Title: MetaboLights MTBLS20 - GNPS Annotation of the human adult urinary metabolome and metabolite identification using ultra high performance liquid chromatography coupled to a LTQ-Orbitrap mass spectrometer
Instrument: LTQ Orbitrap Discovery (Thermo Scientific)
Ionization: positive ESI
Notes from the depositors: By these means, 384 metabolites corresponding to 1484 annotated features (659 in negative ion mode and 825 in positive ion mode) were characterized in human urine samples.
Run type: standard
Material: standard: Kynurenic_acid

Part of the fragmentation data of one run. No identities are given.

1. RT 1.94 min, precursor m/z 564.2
large [above 20% of base peak]: m/z 547.3, 268.4, 197.1, 529.8, 188.8, 150.9, 386.2, 201.5, 268.3, 509.5, 150.9
medium [5-20%]: m/z 339.2, 476.0, 286.6, 461.2, 461.7, 201.6, 188.9, 426.0, 188.6, 480.9

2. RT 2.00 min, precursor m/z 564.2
large [above 20% of base peak]: m/z 547.3, 197.1, 386.4, 268.3, 150.9, 201.5, 268.3, 461.7, 529.8, 150.9, 188.8
medium [5-20%]: m/z 476.0, 235.5, 386.1, 339.2, 236.6, 197.2, 350.3, 426.0, 166.2, 240.6, 201.3, 306.7

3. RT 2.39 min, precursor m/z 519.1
large [above 20% of base peak]: m/z 503.1, 501.3, 299.1, 281.1, 268.3, 219.1, 327.2
medium [5-20%]: m/z 188.8, 415.0, 188.8, 483.3, 519.3, 473.3, 188.8, 150.9, 188.8, 197.1, 268.4, 188.7, 502.3, 268.2, 386.3, 150.9, 188.8, 150.9, 201.5, 461.7, 197.1

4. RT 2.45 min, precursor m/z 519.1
large [above 20% of base peak]: m/z 503.1, 501.3, 299.1, 281.1
medium [5-20%]: m/z 219.1, 327.2, 483.3, 415.0, 386.3, 268.3, 188.8, 188.8, 197.1, 473.3, 386.4, 461.2, 268.3, 502.3, 197.1, 150.9, 150.9, 197.1, 150.9, 268.2, 509.5
small [below 5%]: m/z 235.5, 166.2, 386.5

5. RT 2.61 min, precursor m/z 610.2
large [above 20% of base peak]: m/z 355.1, 386.3, 188.8
medium [5-20%]: m/z 201.5, 197.2, 268.4, 529.8, 268.3, 197.0, 509.5, 339.2, 461.7, 603.6, 268.2, 285.0, 480.9
small [below 5%]: m/z 205.2, 201.4, 286.6, 166.2, 338.8, 267.0, 426.0, 240.6, 236.6, 461.2, 235.5

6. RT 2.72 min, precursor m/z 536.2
large [above 20% of base peak]: m/z 386.3, 188.8, 150.9, 529.8, 197.1, 268.3, 386.2, 201.5, 339.2, 509.7, 519.1, 151.0, 137.4
medium [5-20%]: m/z 476.8, 201.6, 461.2, 503.1, 332.5

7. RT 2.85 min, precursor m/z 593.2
large [above 20% of base peak]: m/z 547.3, 593.3
medium [5-20%]: m/z 575.3, 386.3, 548.3, 268.3, 268.2, 529.8, 197.1, 150.9
small [below 5%]: m/z 188.8, 188.8, 576.3, 188.8, 201.5, 201.5, 461.7, 197.0, 309.2, 188.8, 188.8, 386.4, 503.3, 197.1, 235.5, 593.1, 150.9, 188.7

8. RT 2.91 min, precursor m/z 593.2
large [above 20% of base peak]: m/z 547.3
medium [5-20%]: m/z 575.3, 507.3, 386.3, 548.3, 386.4, 150.9, 197.1
small [below 5%]: m/z 268.3, 509.5, 268.2, 576.3, 503.3, 150.9, 268.3, 309.2, 197.0, 235.5, 461.7, 353.2, 150.9, 339.2, 201.5, 201.5, 459.3, 197.1, 268.2, 487.3

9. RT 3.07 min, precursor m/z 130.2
large [above 20% of base peak]: m/z 130.2, 71.1, 102.0, 102.1, 52.1, 85.7
medium [5-20%]: m/z 52.1, 96.6, 79.8, 52.0, 102.1, 70.1, 57.1, 104.6, 70.9, 67.1, 120.0, 56.2, 127.4, 100.5, 55.7, 119.2, 113.1, 53.0
